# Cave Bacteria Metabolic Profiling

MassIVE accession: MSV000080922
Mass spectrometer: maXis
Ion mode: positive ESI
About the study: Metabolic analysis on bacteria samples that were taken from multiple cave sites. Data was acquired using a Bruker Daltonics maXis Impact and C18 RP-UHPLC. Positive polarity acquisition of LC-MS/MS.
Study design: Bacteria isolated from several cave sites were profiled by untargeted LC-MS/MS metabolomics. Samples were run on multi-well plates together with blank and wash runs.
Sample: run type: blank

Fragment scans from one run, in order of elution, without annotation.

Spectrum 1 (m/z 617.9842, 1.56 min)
1. 485.2413 [17.0]
2. 475.9956 [17.2]
3. 420.2241 [17.0]
4. 395.2298 [24.4]
5. 367.2369 [19.7]
6. 363.1779 [27.7]
7. 341.1804 [82.2]
8. 296.1634 [24.8]
9. 278.1490 [30.6]
10. 269.9399 [20.0]
11. 267.1263 [24.1]
12. 266.1254 [22.3]
13. 244.1272 [100.0]
14. 183.1522 [22.2]
15. 155.0928 [43.0]
16. 147.0769 [19.2]
17. 120.0811 [28.0]
18. 110.0712 [17.5]

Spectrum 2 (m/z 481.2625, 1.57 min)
1. 481.2615 [100.0]
2. 443.2372 [9.5]
3. 294.1627 [10.5]
4. 284.1360 [8.4]
5. 276.1544 [9.5]
6. 272.9989 [8.2]
7. 269.1371 [8.2]
8. 268.2037 [10.4]
9. 258.1338 [12.3]
10. 239.1098 [9.5]
11. 235.1162 [11.1]
12. 197.1245 [10.5]
13. 187.1418 [18.7]
14. 186.1134 [8.7]
15. 183.1470 [12.8]
16. 136.0744 [10.9]
17. 129.1003 [41.4]
18. 112.0874 [10.4]

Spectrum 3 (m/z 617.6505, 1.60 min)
1. 574.3150 [17.8]
2. 558.3133 [19.9]
3. 419.7166 [55.2]
4. 395.2274 [41.9]
5. 367.2304 [17.0]
6. 363.1776 [35.2]
7. 341.1814 [100.0]
8. 296.1600 [24.4]
9. 278.1523 [23.6]
10. 266.1251 [51.9]
11. 259.1365 [18.5]
12. 245.1245 [18.7]
13. 244.1284 [61.1]
14. 235.1195 [24.6]
15. 226.1165 [18.2]
16. 147.0757 [31.5]
17. 120.0795 [30.6]
18. 110.0736 [19.4]

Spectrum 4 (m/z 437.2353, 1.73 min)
1. 437.2345 [100.0]
2. 367.6887 [11.2]
3. 338.2223 [10.3]
4. 336.0688 [11.1]
5. 330.1913 [12.3]
6. 310.0914 [9.6]
7. 306.1451 [12.6]
8. 294.1099 [10.7]
9. 234.1318 [10.8]
10. 213.1300 [9.4]
11. 210.1168 [10.3]
12. 189.1084 [9.7]
13. 186.1107 [9.6]
14. 172.1190 [10.1]
15. 164.1175 [14.2]
16. 129.1017 [12.9]
17. 111.0823 [10.0]
18. 110.0716 [27.2]

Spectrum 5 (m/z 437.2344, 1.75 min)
1. 437.2331 [100.0]
2. 416.1641 [14.7]
3. 365.2571 [12.7]
4. 361.0599 [12.7]
5. 326.8407 [12.0]
6. 284.0320 [12.7]
7. 281.0632 [12.7]
8. 279.0158 [15.1]
9. 268.1303 [17.1]
10. 255.1097 [14.7]
11. 227.0972 [12.4]
12. 206.1022 [12.9]
13. 169.1726 [12.9]
14. 141.0622 [16.1]
15. 129.1028 [29.7]
16. 115.0837 [19.5]
17. 111.0928 [13.6]
18. 110.0715 [17.1]

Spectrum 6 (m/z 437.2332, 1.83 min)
1. 437.2328 [100.0]
2. 391.7158 [12.5]
3. 350.0589 [12.2]
4. 348.3348 [12.7]
5. 320.8839 [13.0]
6. 313.0733 [11.3]
7. 290.0259 [11.9]
8. 255.1250 [11.0]
9. 245.0536 [11.3]
10. 237.9733 [12.4]
11. 233.0831 [12.0]
12. 201.0675 [11.9]
13. 197.0654 [11.0]
14. 166.0737 [11.9]
15. 160.0806 [12.8]
16. 158.0801 [13.0]
17. 156.0768 [12.4]
18. 130.0909 [11.4]

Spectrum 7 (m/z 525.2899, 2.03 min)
1. 525.2875 [100.0]
2. 383.7437 [7.9]
3. 345.0305 [7.6]
4. 333.0912 [8.7]
5. 328.0566 [7.8]
6. 314.9586 [7.5]
7. 307.0258 [13.1]
8. 304.1036 [8.1]
9. 267.0648 [7.6]
10. 264.0804 [8.1]
11. 259.0652 [8.2]
12. 252.1467 [8.1]
13. 231.0186 [9.2]
14. 219.1103 [12.2]
15. 211.1353 [7.8]
16. 186.1164 [8.2]
17. 172.0951 [13.0]
18. 169.1416 [8.8]

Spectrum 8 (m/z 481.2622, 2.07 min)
1. 481.2619 [100.0]
2. 465.2025 [10.4]
3. 403.2934 [10.0]
4. 403.2375 [11.0]
5. 400.1220 [10.3]
6. 385.6896 [9.5]
7. 298.0301 [9.4]
8. 287.1027 [12.9]
9. 285.0854 [9.8]
10. 281.0687 [9.8]
11. 230.1254 [11.6]
12. 229.1614 [9.1]
13. 201.1232 [10.4]
14. 196.1936 [11.0]
15. 188.0741 [8.8]
16. 166.0665 [10.4]
17. 112.0546 [9.1]
18. 110.0708 [8.4]

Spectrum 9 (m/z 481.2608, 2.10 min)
1. 481.2603 [100.0]
2. 479.2419 [9.0]
3. 339.0418 [6.6]
4. 325.0464 [6.8]
5. 308.9305 [7.1]
6. 303.1060 [6.9]
7. 285.0850 [6.4]
8. 283.0848 [7.3]
9. 254.1039 [19.0]
10. 250.1934 [6.9]
11. 225.1317 [6.8]
12. 206.0424 [6.4]
13. 195.0868 [7.5]
14. 172.1002 [10.5]
15. 171.0809 [6.9]
16. 170.1202 [6.7]
17. 156.0772 [6.3]
18. 155.1176 [6.7]

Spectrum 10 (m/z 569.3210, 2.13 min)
1. 569.3170 [100.0]
2. 518.5810 [9.3]
3. 487.1454 [9.6]
4. 412.8219 [9.5]
5. 404.0243 [9.5]
6. 377.2146 [8.6]
7. 341.0987 [10.9]
8. 334.1699 [10.5]
9. 313.2257 [8.9]
10. 299.1498 [8.6]
11. 252.1754 [9.6]
12. 251.9860 [9.0]
13. 226.9491 [16.0]
14. 221.1362 [8.6]
15. 211.1471 [9.6]
16. 204.0643 [8.7]
17. 193.0655 [8.7]
18. 177.1637 [8.9]

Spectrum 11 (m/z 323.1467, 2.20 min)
1. 323.1455 [100.0]
2. 308.0410 [4.9]
3. 251.1272 [28.4]
4. 250.0174 [6.5]
5. 238.0966 [5.1]
6. 229.1040 [6.8]
7. 223.9343 [5.3]
8. 221.0405 [5.7]
9. 213.9754 [5.5]
10. 212.0925 [4.9]
11. 209.0665 [5.4]
12. 205.9682 [5.6]
13. 201.8580 [5.9]
14. 181.0822 [5.5]
15. 177.0127 [4.9]
16. 171.0263 [5.0]
17. 131.1021 [5.4]
18. 116.9615 [5.1]

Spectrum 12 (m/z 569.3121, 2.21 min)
1. 569.3158 [100.0]
2. 540.0419 [11.6]
3. 473.7860 [11.5]
4. 463.1720 [12.4]
5. 459.2445 [12.6]
6. 447.7896 [11.8]
7. 387.1350 [11.6]
8. 343.1794 [13.9]
9. 312.3429 [12.0]
10. 307.1930 [11.8]
11. 287.1630 [11.6]
12. 273.1566 [12.0]
13. 243.0109 [11.3]
14. 233.1353 [13.2]
15. 192.1329 [11.8]
16. 172.1030 [11.6]
17. 170.0995 [14.1]
18. 140.0724 [11.5]

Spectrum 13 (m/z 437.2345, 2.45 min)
1. 437.2355 [100.0]
2. 435.2638 [17.6]
3. 404.3319 [8.2]
4. 372.2199 [6.9]
5. 361.1284 [6.7]
6. 317.2137 [6.4]
7. 288.1747 [7.1]
8. 282.8109 [6.8]
9. 280.1762 [7.1]
10. 280.0631 [7.3]
11. 275.1580 [7.6]
12. 262.0140 [7.2]
13. 212.1100 [6.5]
14. 211.0951 [6.4]
15. 164.1356 [7.0]
16. 161.0685 [6.8]
17. 143.0787 [7.7]
18. 130.0951 [6.4]

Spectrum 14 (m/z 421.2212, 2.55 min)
1. 421.2201 [100.0]
2. 419.3582 [7.2]
3. 390.1607 [7.9]
4. 385.2291 [7.9]
5. 363.2166 [7.6]
6. 284.2536 [8.9]
7. 282.1828 [8.1]
8. 273.0387 [7.5]
9. 267.3208 [9.5]
10. 264.1937 [8.6]
11. 250.0114 [7.9]
12. 247.0687 [7.6]
13. 237.1194 [7.7]
14. 218.0746 [7.4]
15. 212.0840 [7.6]
16. 130.0891 [8.8]
17. 111.0426 [8.1]
18. 45.9614 [10.5]

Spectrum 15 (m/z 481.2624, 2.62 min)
1. 481.2615 [100.0]
2. 479.4422 [5.2]
3. 479.2480 [5.5]
4. 417.1666 [5.9]
5. 416.7364 [5.1]
6. 410.8369 [5.4]
7. 301.1384 [6.6]
8. 289.9793 [5.1]
9. 249.1225 [5.6]
10. 226.1560 [5.7]
11. 225.1258 [5.9]
12. 223.1379 [4.8]
13. 189.0894 [5.9]
14. 184.9087 [6.1]
15. 182.9031 [5.1]
16. 172.0982 [9.7]
17. 149.0313 [5.3]
18. 109.1030 [5.0]

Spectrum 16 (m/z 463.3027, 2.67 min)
1. 463.3053 [100.0]
2. 417.2340 [7.9]
3. 377.1961 [17.0]
4. 345.2264 [11.1]
5. 343.2242 [9.2]
6. 337.1597 [11.7]
7. 323.2519 [14.4]
8. 322.2408 [12.0]
9. 321.2390 [16.4]
10. 279.8269 [9.5]
11. 180.9165 [8.4]
12. 180.1073 [8.0]
13. 177.0604 [9.1]
14. 172.0990 [8.8]
15. 165.0741 [9.6]
16. 162.9036 [13.8]
17. 153.1238 [8.1]
18. 127.0350 [7.9]

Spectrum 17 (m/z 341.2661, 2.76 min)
1. 341.2660 [100.0]
2. 296.2895 [9.4]
3. 285.2534 [9.3]
4. 261.2618 [7.5]
5. 259.0655 [8.5]
6. 201.1191 [9.7]
7. 187.1131 [7.6]
8. 181.1200 [8.1]
9. 175.1534 [9.9]
10. 165.0742 [9.6]
11. 164.8725 [7.8]
12. 145.0448 [8.5]
13. 127.0755 [7.6]
14. 119.0823 [8.5]
15. 109.0637 [9.6]
16. 107.0852 [8.4]
17. 97.1027 [9.3]
18. 91.0570 [11.2]

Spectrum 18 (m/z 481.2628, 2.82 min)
1. 481.2632 [100.0]
2. 479.4427 [11.5]
3. 369.2384 [7.6]
4. 362.3534 [7.6]
5. 347.8242 [9.4]
6. 327.2330 [7.7]
7. 321.1272 [7.8]
8. 311.7779 [7.0]
9. 299.2083 [8.4]
10. 226.8682 [7.0]
11. 224.0625 [8.2]
12. 208.1452 [8.6]
13. 180.1394 [7.4]
14. 172.0967 [7.0]
15. 167.1159 [7.1]
16. 164.0770 [7.8]
17. 148.9829 [7.1]
18. 123.0607 [8.4]

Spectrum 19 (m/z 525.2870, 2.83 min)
1. 525.2876 [100.0]
2. 522.5922 [18.4]
3. 507.3662 [10.4]
4. 503.7548 [8.4]
5. 411.2160 [8.4]
6. 402.1166 [9.3]
7. 371.7292 [9.3]
8. 358.2406 [9.3]
9. 323.2394 [9.0]
10. 317.2137 [9.6]
11. 249.1101 [9.9]
12. 193.1042 [8.6]
13. 190.9061 [8.6]
14. 184.8854 [10.1]
15. 172.0986 [11.6]
16. 162.9079 [9.0]
17. 157.0325 [9.0]
18. 132.8950 [8.3]

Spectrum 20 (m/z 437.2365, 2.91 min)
1. 437.2377 [100.0]
2. 435.2180 [9.1]
3. 421.3353 [8.2]
4. 393.2653 [8.8]
5. 331.1610 [9.9]
6. 329.0229 [8.8]
7. 319.3099 [10.2]
8. 299.1158 [8.2]
9. 291.1455 [8.2]
10. 273.1835 [8.2]
11. 268.0789 [8.4]
12. 222.0706 [8.2]
13. 214.2493 [9.0]
14. 212.0900 [9.8]
15. 199.1872 [9.0]
16. 187.0017 [9.0]
17. 109.0742 [8.8]
18. 80.0582 [9.4]

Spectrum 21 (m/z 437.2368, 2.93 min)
1. 437.2338 [100.0]
2. 435.3015 [6.0]
3. 435.2278 [5.1]
4. 372.2517 [4.8]
5. 352.0151 [4.8]
6. 313.6658 [5.7]
7. 271.0095 [5.4]
8. 267.1195 [5.1]
9. 254.0951 [4.9]
10. 254.0129 [6.0]
11. 244.1623 [6.6]
12. 237.0033 [5.7]
13. 223.1293 [7.0]
14. 217.1219 [5.5]
15. 213.2553 [5.8]
16. 184.8864 [12.3]
17. 127.0441 [7.3]
18. 98.0511 [7.1]

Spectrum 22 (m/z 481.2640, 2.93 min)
1. 481.2613 [100.0]
2. 478.2844 [4.5]
3. 462.5228 [5.7]
4. 373.7828 [5.3]
5. 369.4412 [4.8]
6. 326.9780 [4.3]
7. 320.2695 [4.4]
8. 316.1633 [4.5]
9. 311.2975 [4.5]
10. 240.0795 [4.9]
11. 217.1189 [4.7]
12. 213.1044 [4.2]
13. 184.8887 [4.4]
14. 182.2292 [6.9]
15. 173.1231 [4.7]
16. 172.0994 [13.0]
17. 148.9781 [4.8]
18. 109.0991 [4.5]

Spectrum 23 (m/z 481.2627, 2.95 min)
1. 481.2618 [100.0]
2. 434.4060 [6.3]
3. 420.2381 [6.4]
4. 343.2192 [9.0]
5. 333.3057 [6.9]
6. 315.1990 [6.3]
7. 311.2483 [7.8]
8. 284.8015 [7.9]
9. 284.2638 [7.2]
10. 281.0022 [6.5]
11. 243.0144 [6.7]
12. 240.1072 [6.5]
13. 225.0635 [6.4]
14. 204.8859 [6.3]
15. 172.0955 [9.8]
16. 155.0560 [6.8]
17. 140.0632 [6.2]
18. 131.1046 [6.8]

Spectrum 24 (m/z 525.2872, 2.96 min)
1. 525.2894 [100.0]
2. 479.2629 [9.7]
3. 436.2932 [7.8]
4. 408.8776 [7.8]
5. 398.2834 [10.0]
6. 381.8658 [9.0]
7. 346.7853 [8.5]
8. 253.1075 [8.8]
9. 249.1165 [10.2]
10. 242.2465 [10.6]
11. 240.0878 [9.0]
12. 239.1594 [7.9]
13. 209.2307 [7.6]
14. 206.9368 [7.8]
15. 202.8990 [8.1]
16. 190.9035 [10.0]
17. 184.8886 [15.0]
18. 141.9611 [7.6]

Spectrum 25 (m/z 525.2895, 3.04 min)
1. 525.2924 [100.0]
2. 522.5976 [21.5]
3. 522.2953 [9.7]
4. 504.2996 [10.4]
5. 458.3044 [12.5]
6. 421.3269 [12.5]
7. 367.2094 [9.5]
8. 359.2236 [10.8]
9. 355.9270 [12.4]
10. 324.7209 [10.4]
11. 286.1740 [9.1]
12. 252.8799 [17.9]
13. 245.0764 [9.5]
14. 226.9612 [10.0]
15. 190.9066 [9.9]
16. 185.8861 [10.2]
17. 184.8892 [18.5]
18. 158.0805 [9.5]

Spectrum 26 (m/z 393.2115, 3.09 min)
1. 393.2098 [100.0]
2. 348.7934 [11.5]
3. 324.0735 [7.9]
4. 280.1204 [8.2]
5. 262.8359 [9.9]
6. 255.0472 [10.6]
7. 248.8787 [8.6]
8. 247.2006 [7.6]
9. 245.2452 [8.1]
10. 215.1438 [9.6]
11. 195.0931 [8.4]
12. 185.1202 [9.3]
13. 184.8884 [26.4]
14. 172.0952 [9.4]
15. 157.8185 [7.7]
16. 157.1151 [8.4]
17. 149.0237 [16.8]
18. 141.9732 [11.7]

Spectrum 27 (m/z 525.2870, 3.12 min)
1. 525.2866 [100.0]
2. 523.6138 [7.5]
3. 523.2908 [7.3]
4. 523.2283 [6.8]
5. 522.5499 [8.2]
6. 417.2080 [7.1]
7. 397.3122 [6.8]
8. 312.1679 [7.0]
9. 298.8752 [6.6]
10. 284.8198 [7.4]
11. 268.8257 [9.7]
12. 264.1229 [8.5]
13. 255.7457 [9.7]
14. 252.8723 [8.4]
15. 240.1134 [8.2]
16. 215.0152 [7.1]
17. 184.8866 [29.3]
18. 132.9868 [7.0]

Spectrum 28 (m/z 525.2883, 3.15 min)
1. 525.2880 [100.0]
2. 523.6017 [7.9]
3. 523.2743 [5.6]
4. 522.5949 [8.1]
5. 481.8118 [5.5]
6. 449.1445 [6.6]
7. 433.3003 [5.8]
8. 416.9639 [5.6]
9. 391.1468 [6.5]
10. 388.8425 [5.9]
11. 354.2972 [5.6]
12. 345.8325 [6.9]
13. 338.6945 [7.1]
14. 331.2184 [5.9]
15. 320.8648 [6.3]
16. 254.0285 [6.8]
17. 184.9332 [5.4]
18. 184.8895 [19.7]

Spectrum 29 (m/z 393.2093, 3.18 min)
1. 393.2086 [100.0]
2. 391.2530 [8.9]
3. 391.1897 [10.7]
4. 349.3162 [8.2]
5. 341.1612 [7.4]
6. 243.0546 [7.5]
7. 213.0491 [7.0]
8. 199.0103 [7.5]
9. 191.0848 [8.4]
10. 189.0732 [8.9]
11. 185.0062 [7.4]
12. 184.8887 [18.6]
13. 174.9824 [7.6]
14. 174.0685 [7.0]
15. 172.1028 [8.5]
16. 156.9802 [7.0]
17. 154.1291 [7.0]
18. 142.9599 [7.8]

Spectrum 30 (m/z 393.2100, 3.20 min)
1. 393.2077 [100.0]
2. 391.2399 [9.5]
3. 300.1411 [10.9]
4. 296.1322 [11.0]
5. 249.0727 [9.7]
6. 223.1442 [9.5]
7. 209.1359 [9.0]
8. 186.8801 [10.4]
9. 184.9144 [8.2]
10. 184.8891 [23.5]
11. 181.0531 [8.6]
12. 172.0941 [8.7]
13. 158.1230 [9.9]
14. 157.0575 [8.9]
15. 149.0237 [18.8]
16. 133.0739 [8.7]
17. 101.0718 [8.4]
18. 66.9941 [9.7]

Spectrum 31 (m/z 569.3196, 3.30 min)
1. 569.3164 [100.0]
2. 554.0004 [10.6]
3. 551.5140 [9.9]
4. 551.2900 [9.4]
5. 346.9026 [10.2]
6. 346.7878 [11.0]
7. 317.9016 [11.0]
8. 309.9456 [10.2]
9. 294.9229 [10.2]
10. 254.0957 [9.0]
11. 242.0706 [11.3]
12. 230.9861 [9.0]
13. 226.9495 [15.0]
14. 226.8807 [10.1]
15. 184.8872 [20.7]
16. 183.9644 [9.0]
17. 140.0682 [9.9]
18. 136.8172 [9.4]

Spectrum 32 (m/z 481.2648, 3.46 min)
1. 481.2602 [100.0]
2. 416.9806 [5.9]
3. 357.1056 [6.2]
4. 338.0002 [6.7]
5. 318.7701 [6.6]
6. 292.9288 [6.3]
7. 290.2845 [6.7]
8. 240.0980 [8.6]
9. 224.8727 [8.1]
10. 198.8815 [6.3]
11. 195.9377 [5.9]
12. 189.0077 [6.6]
13. 185.8942 [8.5]
14. 184.8866 [7.2]
15. 172.0901 [7.1]
16. 170.0817 [5.9]
17. 161.0082 [6.5]
18. 148.0915 [9.0]

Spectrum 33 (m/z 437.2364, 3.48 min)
1. 437.2372 [100.0]
2. 372.1634 [13.8]
3. 314.7974 [11.0]
4. 307.9436 [14.4]
5. 255.8478 [12.5]
6. 243.0396 [13.3]
7. 242.2872 [13.1]
8. 235.0644 [10.3]
9. 203.9172 [11.4]
10. 203.0098 [11.2]
11. 187.1053 [13.8]
12. 185.0066 [11.8]
13. 184.8875 [14.9]
14. 170.0768 [10.3]
15. 169.8150 [11.6]
16. 143.9840 [11.6]
17. 139.0842 [10.3]
18. 126.9637 [10.7]

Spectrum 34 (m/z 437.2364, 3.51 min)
1. 437.2376 [100.0]
2. 381.2101 [7.7]
3. 374.0677 [7.6]
4. 372.9267 [7.0]
5. 358.0457 [5.7]
6. 344.1533 [5.9]
7. 343.3351 [5.6]
8. 330.8258 [5.6]
9. 271.0687 [6.9]
10. 240.1321 [5.7]
11. 225.9294 [8.9]
12. 197.0469 [5.6]
13. 187.0154 [6.6]
14. 184.8893 [14.2]
15. 175.0034 [6.1]
16. 172.0955 [8.0]
17. 171.0034 [7.6]
18. 158.0757 [7.1]

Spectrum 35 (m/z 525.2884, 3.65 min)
1. 525.2873 [100.0]
2. 407.7975 [8.4]
3. 405.7969 [8.4]
4. 399.7053 [8.7]
5. 365.9728 [8.7]
6. 340.9524 [9.2]
7. 331.1033 [8.6]
8. 313.2754 [9.6]
9. 303.9241 [7.8]
10. 261.9115 [9.6]
11. 258.1324 [8.1]
12. 252.8928 [7.8]
13. 242.1942 [9.6]
14. 213.0088 [9.2]
15. 173.0736 [8.1]
16. 162.9208 [8.4]
17. 144.0698 [10.8]
18. 102.0555 [8.1]

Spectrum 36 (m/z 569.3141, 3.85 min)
1. 569.3162 [100.0]
2. 567.3124 [12.5]
3. 478.5111 [12.5]
4. 430.3766 [11.9]
5. 393.4706 [12.5]
6. 386.7999 [12.3]
7. 358.9867 [12.5]
8. 349.2165 [13.4]
9. 346.8209 [15.6]
10. 329.1891 [12.3]
11. 322.3472 [11.7]
12. 245.1483 [12.6]
13. 211.1591 [16.0]
14. 200.9305 [12.5]
15. 197.1307 [14.6]
16. 158.9585 [13.4]
17. 143.9554 [12.8]
18. 133.9699 [12.5]

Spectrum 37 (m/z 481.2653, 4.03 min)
1. 481.2597 [100.0]
2. 461.7182 [7.4]
3. 441.0551 [7.6]
4. 426.7503 [9.3]
5. 414.9836 [7.8]
6. 394.7422 [8.1]
7. 375.8600 [7.6]
8. 315.0690 [8.1]
9. 297.0641 [9.3]
10. 294.8261 [7.2]
11. 284.1191 [7.3]
12. 282.8858 [13.1]
13. 264.8706 [13.4]
14. 246.8604 [8.8]
15. 239.0789 [7.6]
16. 226.8917 [10.3]
17. 202.8748 [8.6]
18. 172.0998 [7.2]

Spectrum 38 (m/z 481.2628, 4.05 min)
1. 481.2632 [100.0]
2. 436.2260 [8.3]
3. 414.9844 [17.1]
4. 396.9807 [9.6]
5. 331.1674 [9.1]
6. 315.1526 [8.7]
7. 313.0708 [8.0]
8. 308.7628 [7.8]
9. 290.8125 [7.9]
10. 290.1688 [8.1]
11. 286.8734 [9.3]
12. 282.8802 [7.8]
13. 271.0739 [13.3]
14. 266.9144 [9.6]
15. 264.8738 [19.1]
16. 246.8611 [14.7]
17. 240.0883 [7.9]
18. 226.8956 [9.2]

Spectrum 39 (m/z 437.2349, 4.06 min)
1. 437.2330 [100.0]
2. 431.7413 [10.6]
3. 431.2995 [11.2]
4. 393.8520 [10.4]
5. 389.3283 [11.3]
6. 356.2227 [11.5]
7. 344.7536 [13.0]
8. 334.8748 [10.3]
9. 329.1700 [10.4]
10. 309.1681 [13.0]
11. 295.0995 [10.0]
12. 282.8863 [13.5]
13. 254.1011 [10.4]
14. 211.1700 [10.6]
15. 160.9347 [10.6]
16. 130.1070 [10.9]
17. 114.0603 [11.9]
18. 105.0347 [11.3]

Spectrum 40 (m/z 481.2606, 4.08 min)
1. 481.2625 [100.0]
2. 414.9885 [10.3]
3. 414.7759 [10.4]
4. 378.2419 [10.2]
5. 335.8104 [9.0]
6. 330.2566 [9.1]
7. 315.0605 [15.5]
8. 297.0531 [12.4]
9. 286.1870 [9.5]
10. 282.8859 [18.8]
11. 253.0579 [15.2]
12. 236.8851 [10.1]
13. 210.1631 [9.1]
14. 208.8924 [9.0]
15. 179.0809 [9.0]
16. 171.9974 [9.0]
17. 132.9682 [10.8]
18. 98.0706 [9.1]

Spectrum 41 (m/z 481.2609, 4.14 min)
1. 481.2602 [100.0]
2. 414.9858 [10.9]
3. 413.9288 [8.6]
4. 393.0081 [7.4]
5. 315.0780 [7.0]
6. 311.0759 [8.2]
7. 309.1331 [7.2]
8. 298.8745 [7.2]
9. 282.8850 [9.5]
10. 248.8997 [9.8]
11. 230.8904 [9.9]
12. 226.9025 [7.8]
13. 190.8749 [7.2]
14. 173.0626 [7.1]
15. 130.0889 [7.2]
16. 129.1013 [8.7]
17. 120.0809 [12.0]
18. 111.0781 [7.2]

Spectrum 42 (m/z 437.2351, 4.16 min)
1. 437.2352 [100.0]
2. 425.7444 [12.0]
3. 360.8297 [13.0]
4. 354.4391 [13.8]
5. 338.1750 [12.9]
6. 319.3483 [13.6]
7. 310.1686 [12.2]
8. 254.2026 [15.7]
9. 230.8920 [15.2]
10. 208.9085 [12.3]
11. 188.9144 [12.9]
12. 179.0789 [12.2]
13. 158.9296 [12.0]
14. 136.0714 [17.8]
15. 132.0735 [12.0]
16. 129.0947 [12.3]
17. 110.0712 [26.6]
18. 95.0567 [14.6]

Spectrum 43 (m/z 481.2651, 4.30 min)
1. 481.2621 [100.0]
2. 476.2598 [11.3]
3. 443.8275 [12.2]
4. 429.8105 [11.4]
5. 315.0644 [12.7]
6. 313.2059 [17.2]
7. 268.9154 [11.4]
8. 250.9385 [17.8]
9. 248.8993 [21.1]
10. 238.0874 [11.3]
11. 234.9569 [12.5]
12. 232.9274 [15.0]
13. 215.1080 [11.4]
14. 214.9176 [21.4]
15. 204.9296 [13.1]
16. 173.1241 [18.9]
17. 155.0891 [11.3]
18. 129.1038 [22.4]

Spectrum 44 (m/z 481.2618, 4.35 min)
1. 481.2601 [100.0]
2. 443.0782 [11.1]
3. 347.1606 [10.4]
4. 315.0732 [11.2]
5. 271.0701 [11.7]
6. 254.8844 [13.7]
7. 243.1380 [10.5]
8. 234.9965 [10.3]
9. 230.8896 [16.9]
10. 222.9389 [12.3]
11. 214.9151 [15.6]
12. 202.8930 [13.5]
13. 192.9182 [11.7]
14. 186.8980 [11.2]
15. 136.0737 [16.8]
16. 129.1013 [17.3]
17. 110.0713 [16.1]
18. 84.9616 [10.1]

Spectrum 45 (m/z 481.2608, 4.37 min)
1. 481.2583 [100.0]
2. 457.7791 [14.6]
3. 414.9890 [15.4]
4. 387.2122 [15.0]
5. 350.2229 [15.2]
6. 266.9148 [17.0]
7. 250.9395 [17.4]
8. 248.1576 [14.8]
9. 246.8640 [16.9]
10. 235.1208 [17.6]
11. 230.8920 [18.0]
12. 220.1099 [20.9]
13. 209.0947 [22.0]
14. 206.9302 [20.0]
15. 201.1323 [14.8]
16. 197.1227 [21.1]
17. 157.1268 [14.6]
18. 129.1008 [15.6]

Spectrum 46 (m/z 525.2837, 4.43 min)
1. 525.2870 [100.0]
2. 491.2588 [12.4]
3. 454.7389 [11.2]
4. 441.1110 [12.4]
5. 421.1497 [10.9]
6. 399.4806 [11.4]
7. 381.1497 [13.2]
8. 362.1742 [15.4]
9. 358.2694 [10.9]
10. 331.9231 [13.8]
11. 327.1671 [13.9]
12. 249.1007 [10.8]
13. 238.1573 [10.6]
14. 199.1030 [12.2]
15. 150.0737 [11.4]
16. 129.1013 [17.4]
17. 116.0729 [12.1]
18. 110.0710 [26.7]

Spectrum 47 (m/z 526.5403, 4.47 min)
1. 493.7610 [35.9]
2. 461.1057 [41.8]
3. 430.1481 [38.8]
4. 419.2312 [42.7]
5. 393.0710 [38.8]
6. 359.0268 [36.9]
7. 351.0876 [38.4]
8. 345.1890 [43.2]
9. 313.2110 [53.9]
10. 276.1787 [35.9]
11. 245.1660 [46.6]
12. 240.0957 [50.0]
13. 235.1182 [51.5]
14. 214.9200 [49.0]
15. 170.1027 [36.4]
16. 129.1025 [100.0]
17. 127.0909 [41.3]
18. 91.9791 [36.9]

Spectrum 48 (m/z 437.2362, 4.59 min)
1. 437.2369 [100.0]
2. 353.6724 [13.7]
3. 345.7694 [13.5]
4. 327.4017 [14.4]
5. 306.3192 [15.6]
6. 250.9392 [14.0]
7. 244.1638 [17.8]
8. 227.1057 [16.3]
9. 217.1361 [16.7]
10. 211.1490 [19.2]
11. 153.1015 [15.6]
12. 136.0749 [21.7]
13. 129.1030 [15.5]
14. 116.0346 [20.6]
15. 112.0882 [22.6]
16. 110.0730 [20.6]
17. 103.0527 [14.4]
18. 94.8804 [13.5]

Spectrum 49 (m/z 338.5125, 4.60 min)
1. 271.0720 [28.5]
2. 253.0612 [16.0]
3. 248.1469 [13.7]
4. 244.1648 [45.9]
5. 226.1569 [17.8]
6. 226.1164 [15.9]
7. 217.1274 [13.2]
8. 155.0922 [13.1]
9. 147.1110 [26.7]
10. 139.1237 [17.1]
11. 130.0875 [13.6]
12. 129.1025 [25.2]
13. 123.0575 [14.2]
14. 121.0833 [14.4]
15. 120.0787 [15.6]
16. 111.0739 [13.3]
17. 110.0712 [100.0]
18. 93.0441 [17.4]

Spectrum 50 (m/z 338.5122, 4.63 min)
1. 271.0719 [54.4]
2. 266.1634 [14.8]
3. 253.0625 [12.6]
4. 244.1630 [60.4]
5. 225.0160 [14.4]
6. 212.1126 [11.8]
7. 209.0008 [11.8]
8. 203.1151 [12.0]
9. 151.0820 [11.5]
10. 147.1125 [28.5]
11. 140.0794 [16.7]
12. 130.0851 [19.5]
13. 129.1022 [33.1]
14. 122.0988 [12.2]
15. 120.0812 [38.0]
16. 112.0893 [11.7]
17. 111.0772 [11.8]
18. 110.0712 [100.0]

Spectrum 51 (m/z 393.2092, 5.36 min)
1. 393.2085 [100.0]
2. 350.9821 [13.7]
3. 345.8395 [12.7]
4. 330.1673 [13.9]
5. 329.1837 [16.1]
6. 325.1431 [13.1]
7. 311.1631 [18.6]
8. 303.2144 [12.7]
9. 286.0969 [13.3]
10. 267.1028 [17.0]
11. 238.8732 [16.2]
12. 197.1229 [13.1]
13. 149.0232 [14.4]
14. 136.0735 [13.1]
15. 129.1021 [16.7]
16. 126.9655 [19.1]
17. 125.0732 [12.7]
18. 110.0695 [17.2]

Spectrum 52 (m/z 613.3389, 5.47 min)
1. 613.3422 [100.0]
2. 610.9752 [6.2]
3. 586.3179 [6.8]
4. 533.1387 [7.1]
5. 496.5650 [6.2]
6. 482.8015 [6.1]
7. 470.8045 [5.8]
8. 467.8245 [6.5]
9. 448.8622 [7.0]
10. 429.3154 [6.3]
11. 427.9573 [6.3]
12. 374.2044 [7.9]
13. 345.2256 [7.0]
14. 328.1137 [6.3]
15. 252.1399 [7.1]
16. 230.1106 [8.6]
17. 225.1373 [6.1]
18. 153.1037 [6.0]

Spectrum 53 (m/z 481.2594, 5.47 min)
1. 481.2616 [100.0]
2. 462.2305 [7.8]
3. 373.4088 [7.8]
4. 371.1421 [7.4]
5. 341.2385 [7.7]
6. 318.6944 [7.6]
7. 299.9678 [7.6]
8. 279.0237 [7.4]
9. 268.1284 [7.7]
10. 254.0985 [19.0]
11. 254.0120 [8.0]
12. 248.8937 [13.4]
13. 195.0808 [8.2]
14. 173.1303 [9.1]
15. 172.0936 [12.7]
16. 141.9796 [7.4]
17. 129.1001 [12.4]
18. 120.0833 [13.2]

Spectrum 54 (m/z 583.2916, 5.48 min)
1. 583.2924 [100.0]
2. 525.3034 [16.4]
3. 480.7203 [12.3]
4. 480.1147 [10.1]
5. 424.4076 [10.7]
6. 412.7279 [11.1]
7. 409.1617 [10.4]
8. 389.7004 [12.9]
9. 342.1927 [10.5]
10. 342.1044 [16.8]
11. 297.6759 [11.3]
12. 296.9218 [10.5]
13. 270.1126 [10.5]
14. 233.0257 [11.6]
15. 213.1268 [10.5]
16. 197.1297 [13.0]
17. 195.1133 [10.1]
18. 129.1021 [20.5]

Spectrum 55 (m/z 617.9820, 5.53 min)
1. 558.2872 [34.5]
2. 477.2838 [39.9]
3. 456.1991 [37.0]
4. 451.0466 [27.8]
5. 421.1789 [27.8]
6. 393.9621 [28.1]
7. 355.1352 [30.2]
8. 341.1807 [38.1]
9. 331.9599 [31.7]
10. 314.6585 [39.1]
11. 296.1627 [34.2]
12. 279.1552 [30.6]
13. 278.1489 [32.0]
14. 266.1192 [100.0]
15. 253.1796 [33.1]
16. 244.1311 [74.4]
17. 212.1096 [30.2]
18. 147.0764 [30.2]

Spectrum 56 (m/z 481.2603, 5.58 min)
1. 481.2611 [100.0]
2. 429.7901 [11.6]
3. 428.2626 [10.2]
4. 384.1490 [10.6]
5. 376.6741 [9.5]
6. 375.0096 [10.9]
7. 357.1690 [13.8]
8. 310.6836 [9.7]
9. 269.1275 [11.0]
10. 262.8544 [10.2]
11. 257.1396 [10.2]
12. 229.1944 [10.1]
13. 172.0986 [23.5]
14. 157.1022 [12.9]
15. 139.0516 [10.4]
16. 136.0751 [15.5]
17. 129.1006 [9.7]
18. 115.0842 [9.8]

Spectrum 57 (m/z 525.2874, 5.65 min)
1. 525.2878 [100.0]
2. 513.7878 [11.5]
3. 438.9198 [11.4]
4. 436.1506 [11.1]
5. 404.1750 [12.2]
6. 403.0986 [11.2]
7. 395.2728 [10.5]
8. 392.4757 [13.5]
9. 364.7288 [9.8]
10. 349.1629 [10.3]
11. 328.1461 [11.2]
12. 278.1549 [11.1]
13. 261.1447 [11.2]
14. 227.9857 [13.5]
15. 172.0953 [15.5]
16. 165.1043 [9.8]
17. 129.0999 [16.4]
18. 110.0718 [18.5]

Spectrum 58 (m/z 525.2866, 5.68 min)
1. 525.2867 [100.0]
2. 476.7058 [7.3]
3. 368.1419 [9.9]
4. 358.1568 [7.6]
5. 321.1679 [7.6]
6. 316.1833 [7.6]
7. 313.1578 [11.0]
8. 298.1389 [9.2]
9. 254.1260 [7.3]
10. 244.1328 [8.0]
11. 220.8746 [7.6]
12. 217.0068 [8.0]
13. 216.1117 [9.5]
14. 196.0483 [7.9]
15. 193.1091 [7.2]
16. 165.0659 [7.3]
17. 140.1051 [9.5]
18. 101.0694 [9.9]

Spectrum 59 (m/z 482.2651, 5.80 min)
1. 482.2660 [100.0]
2. 406.0610 [23.3]
3. 384.9877 [24.7]
4. 376.1463 [23.3]
5. 361.2724 [26.7]
6. 346.9613 [25.7]
7. 325.1331 [23.6]
8. 311.0626 [38.0]
9. 285.0421 [25.0]
10. 279.1176 [38.0]
11. 267.1521 [24.0]
12. 249.1030 [24.7]
13. 214.1417 [24.0]
14. 197.1325 [23.6]
15. 172.0956 [63.7]
16. 162.1225 [26.0]
17. 154.0972 [23.0]
18. 84.0445 [24.3]

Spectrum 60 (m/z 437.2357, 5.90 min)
1. 437.2363 [100.0]
2. 376.9376 [9.9]
3. 353.1019 [9.4]
4. 344.6700 [10.3]
5. 341.2133 [8.9]
6. 309.2112 [9.8]
7. 285.1733 [9.6]
8. 271.0721 [9.6]
9. 257.1098 [9.1]
10. 250.9401 [8.9]
11. 247.0881 [9.6]
12. 227.1024 [8.8]
13. 217.0695 [9.4]
14. 205.0941 [9.1]
15. 172.0995 [10.8]
16. 164.0418 [9.8]
17. 142.1414 [9.1]
18. 118.0630 [8.9]
